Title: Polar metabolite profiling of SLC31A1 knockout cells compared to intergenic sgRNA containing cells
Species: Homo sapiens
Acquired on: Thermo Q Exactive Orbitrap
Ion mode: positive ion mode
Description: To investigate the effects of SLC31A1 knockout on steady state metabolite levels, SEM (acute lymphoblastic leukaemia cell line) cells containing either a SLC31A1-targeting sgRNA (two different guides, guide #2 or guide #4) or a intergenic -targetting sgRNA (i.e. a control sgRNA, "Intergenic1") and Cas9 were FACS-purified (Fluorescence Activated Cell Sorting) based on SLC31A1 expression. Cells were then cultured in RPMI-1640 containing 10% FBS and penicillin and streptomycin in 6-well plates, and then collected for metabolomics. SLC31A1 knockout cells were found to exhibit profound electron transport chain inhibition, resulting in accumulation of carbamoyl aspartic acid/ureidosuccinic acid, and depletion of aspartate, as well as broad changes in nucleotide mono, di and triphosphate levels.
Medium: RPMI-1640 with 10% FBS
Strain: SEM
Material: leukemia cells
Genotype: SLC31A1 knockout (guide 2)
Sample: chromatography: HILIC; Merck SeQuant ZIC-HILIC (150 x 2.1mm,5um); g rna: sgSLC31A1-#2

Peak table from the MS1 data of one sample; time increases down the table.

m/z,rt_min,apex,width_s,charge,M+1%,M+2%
163.071,11.58,2.2e5,48,-,-,-
746.097,11.60,1.8e5,12,-,-,-
157.170,11.62,1.6e5,78,-,-,-
290.145,11.64,2.2e5,13,-,-,-
260.040,11.65,5.0e5,11,-,-,-
259.045,11.65,1.2e5,22,-,-,-
123.055,11.67,2.5e5,55,-,-,-
288.071,11.69,6.0e5,12,1,11,-
299.037,11.71,1.6e5,19,-,-,-
645.130,11.71,1.2e5,14,-,-,-
409.095,11.73,1.1e5,13,-,-,-
323.069,11.75,1.9e5,13,-,-,-
343.085,11.77,1.3e5,11,-,-,-
712.076,11.77,1.2e5,6,-,-,-
225.050,11.79,1.3e5,13,-,-,-
211.036,11.79,1.3e5,11,-,-,-
250.051,11.81,6.2e5,30,1,8,-
261.121,11.81,3.8e5,28,1,15,-
243.965,11.81,2.3e5,15,-,-,-
245.027,11.81,2.2e5,13,-,-,-
142.086,11.81,1.4e5,221,-,-,-
320.001,11.83,1.3e5,25,-,-,-
333.042,11.85,1.3e5,21,-,-,-
238.038,11.89,2.9e5,9,-,-,-
174.998,11.89,1.7e5,11,-,-,-
211.019,11.89,1.2e5,13,-,-,-
184.108,11.91,5.0e5,57,-,-,-
309.165,11.91,2.8e5,16,1,18,-
287.037,11.91,2.4e5,12,-,-,-
359.058,11.91,1.5e5,18,-,-,-
270.058,11.93,3.7e5,9,-,-,-
613.157,11.93,2.9e5,12,1,29,-
180.087,11.95,1.4e5,210,-,-,-
311.084,11.95,1.2e5,8,-,-,-
641.148,11.95,1.1e5,9,-,-,-
619.165,11.97,1.2e6,12,1,21,10
310.087,11.97,1.1e6,12,2,20,-
277.103,11.97,3.3e5,13,-,-,-
282.082,11.97,1.2e5,16,-,-,-
290.050,11.99,1.1e6,12,1,10,-
248.076,11.99,9.0e5,9,1,9,-
264.071,11.99,6.6e5,11,1,7,-
247.045,11.99,2.9e5,12,-,-,-
276.071,11.99,1.6e5,16,-,-,-
259.092,11.99,1.6e5,13,-,-,-
354.102,11.99,1.4e5,13,-,-,-
289.066,11.99,1.3e5,13,-,-,-
171.029,11.99,1.2e5,13,-,-,-
195.025,12.01,2.9e5,11,-,-,-
258.061,12.01,1.8e5,18,-,-,-
175.024,12.01,1.6e5,11,-,-,-
123.040,12.03,5.7e5,378,1,12,18
506.944,12.03,3.0e5,15,-,-,-
217.045,12.05,7.3e5,11,1,9,-
164.067,12.05,4.4e5,362,1,10,18
212.087,12.05,3.7e5,87,-,-,-
250.988,12.05,2.3e5,91,-,-,-
193.034,12.05,1.8e5,9,-,-,-
502.002,12.06,6.4e5,13,1,12,-
322.076,12.06,4.7e5,12,1,14,-
210.061,12.06,4.0e5,9,-,-,-
547.972,12.06,2.8e5,15,1,27,19
523.971,12.06,1.1e5,15,-,-,-
506.958,12.08,2.8e5,15,-,-,-
212.178,12.08,1.5e5,8,-,-,-
263.087,12.12,9.9e5,12,1,10,-
245.077,12.12,6.5e5,11,1,12,-
249.072,12.12,3.5e5,9,-,-,-
444.031,12.14,4.3e5,18,1,14,-
226.180,12.16,1.2e5,435,-,-,-
243.011,12.18,3.5e5,9,-,-,-
312.092,12.20,5.4e5,15,1,13,-
333.021,12.20,4.7e5,15,1,15,-
277.055,12.20,3.2e5,18,-,-,-
212.056,12.20,2.6e5,12,-,-,-
194.045,12.20,2.2e5,12,-,-,-
183.029,12.22,6.1e5,14,1,8,-
129.018,12.22,2.0e5,16,-,-,-
164.920,12.22,1.2e5,13,-,-,-
294.081,12.24,1.7e5,29,-,-,-
142.939,12.24,1.7e5,11,-,-,-
398.128,12.26,1.3e5,15,-,-,-
364.202,12.30,1.3e5,14,-,-,-
189.160,12.32,7.8e5,14,1,9,-
160.076,12.32,2.0e5,68,-,-,-
377.068,12.32,1.6e5,18,-,-,-
483.991,12.34,7.2e5,15,1,11,-
286.053,12.34,2.1e5,11,-,-,-
245.026,12.34,1.6e5,9,-,-,-
112.050,12.36,3.0e5,27,-,-,-
505.958,12.36,1.8e5,15,-,-,-
185.129,12.40,1.5e5,26,-,-,-
369.249,12.44,2.4e5,21,1,22,-
147.080,12.48,1.1e5,127,-,-,-
235.092,12.49,3.8e5,29,1,11,-
384.077,12.49,1.6e5,12,-,-,-
126.091,12.49,1.6e5,184,-,-,-
389.032,12.51,3.5e5,12,1,14,-
633.160,12.61,3.2e5,8,1,27,-
539.163,12.63,5.8e5,11,1,19,-
350.057,12.63,1.9e5,9,-,-,-
288.082,12.63,1.7e5,11,-,-,-
159.040,12.63,1.5e5,12,-,-,-
289.066,12.63,1.4e5,11,-,-,-
476.198,12.63,1.3e5,11,-,-,-
301.016,12.63,1.1e5,12,-,-,-
200.103,12.65,1.6e5,38,-,-,-
236.072,12.69,2.0e5,46,-,-,-
115.087,12.73,4.5e5,16,-,-,-
988.705,12.75,1.3e5,6,-,-,-
424.101,12.79,2.9e5,12,1,17,-
933.609,12.81,1.2e5,11,-,-,-
284.991,12.87,3.7e5,34,1,12,-
499.950,12.87,1.7e5,26,-,-,-
988.644,12.87,1.5e5,21,-,-,-
243.965,12.89,1.0e6,34,1,8,5
304.023,12.89,2.3e5,32,-,-,-
464.940,12.89,2.1e5,30,1,19,-
483.972,12.89,2.0e5,27,-,-,-
259.939,12.91,1.7e5,34,-,-,-
316.188,12.91,1.4e5,106,1,30,-
320.001,12.92,3.5e5,42,1,11,-
988.527,12.92,1.7e5,7,-,-,-
144.102,12.94,9.9e5,20,-,-,-
988.586,12.96,1.4e5,18,-,-,-
247.166,12.98,4.3e5,221,-,-,-
154.086,12.98,1.8e5,192,-,-,-
988.761,13.00,1.6e5,9,-,-,-
250.051,13.02,1.1e6,101,1,8,10
545.966,13.02,1.9e5,13,1,25,23
988.468,13.02,1.2e5,24,-,-,-
523.998,13.04,1.1e6,15,1,12,-
261.121,13.04,5.9e5,109,-,-,-
152.056,13.04,1.6e5,23,-,-,-
586.993,13.04,1.5e5,17,1,33,-
563.977,13.06,1.7e5,15,1,30,-
545.981,13.06,1.3e5,15,-,-,-
213.000,13.08,2.4e5,9,-,-,-
243.011,13.10,1.4e5,12,-,-,-
399.100,13.20,1.3e5,11,-,-,-
405.027,13.22,1.2e5,12,-,-,-
714.892,13.38,1.9e5,16,-,-,-
277.094,13.40,1.5e5,89,-,-,-
279.011,13.40,1.2e5,11,-,-,-
193.095,13.48,2.1e5,57,-,-,-
230.113,13.48,1.3e5,64,-,-,-
714.975,13.48,1.2e5,23,-,-,-
216.632,13.50,2.8e5,20,-,-,-
714.808,13.50,2.3e5,12,-,-,-
405.199,13.50,1.8e5,75,1,25,-
714.641,13.56,2.7e5,28,-,-,-
714.724,13.56,2.4e5,18,-,-,-
246.181,13.60,1.2e6,20,1,13,-
161.096,13.74,2.4e5,476,-,-,-
779.699,13.74,1.5e5,7,-,-,-
779.425,13.76,1.5e5,5,-,-,-
84.081,13.78,2.5e5,21,-,-,-
154.130,13.78,1.6e5,18,-,-,-
154.124,13.80,6.7e5,19,-,-,-
90.094,13.80,6.4e5,19,-,-,-
212.056,13.80,1.7e5,12,-,-,-
129.102,13.80,1.6e5,21,-,-,-
304.066,13.82,6.5e5,11,1,13,-
366.214,13.82,2.6e5,17,-,-,-
194.045,13.82,2.0e5,12,-,-,-
360.032,13.84,8.5e5,12,1,11,7
555.145,13.84,6.1e5,9,1,19,-
366.040,13.84,3.9e5,11,1,12,-
276.071,13.84,2.9e5,11,-,-,-
286.055,13.84,2.1e5,12,-,-,-
258.060,13.84,1.4e5,12,-,-,-
714.474,13.84,1.3e5,9,-,-,-
199.091,13.84,1.3e5,18,-,-,-
425.139,13.84,1.3e5,8,-,-,-
136.100,13.86,4.4e5,19,-,-,-
714.558,14.02,2.3e5,5,-,-,-
218.186,14.08,4.8e5,81,-,-,-
130.097,14.08,4.2e5,5,-,-,-
100.087,14.14,8.7e5,34,1,5,-
70.065,14.14,2.4e5,6,-,-,-
199.143,14.14,1.7e5,18,-,-,-
124.087,14.16,4.5e5,219,-,-,-
290.268,14.16,1.7e5,532,1,18,-
779.426,14.18,1.2e5,11,-,-,-
175.110,14.21,7.3e5,12,-,-,-
175.106,14.21,1.6e5,25,-,-,-
219.097,14.21,1.2e5,31,-,-,-
277.199,14.23,3.2e5,475,-,-,-
75.075,14.23,2.6e5,7,-,-,-
175.182,14.25,3.8e5,12,-,-,-
327.008,14.25,3.4e5,492,1,17,-
112.087,14.25,2.3e5,61,-,-,-
175.103,14.25,1.3e5,24,-,-,-
175.134,14.25,1.3e5,25,-,-,-
175.113,14.27,9.4e5,18,-,-,-
175.131,14.27,2.1e5,19,-,-,-
185.118,14.29,5.8e5,13,-,-,-
70.065,14.29,5.5e5,21,1,6,-
127.098,14.29,1.9e5,15,-,-,-
167.116,14.29,1.5e5,15,-,-,-
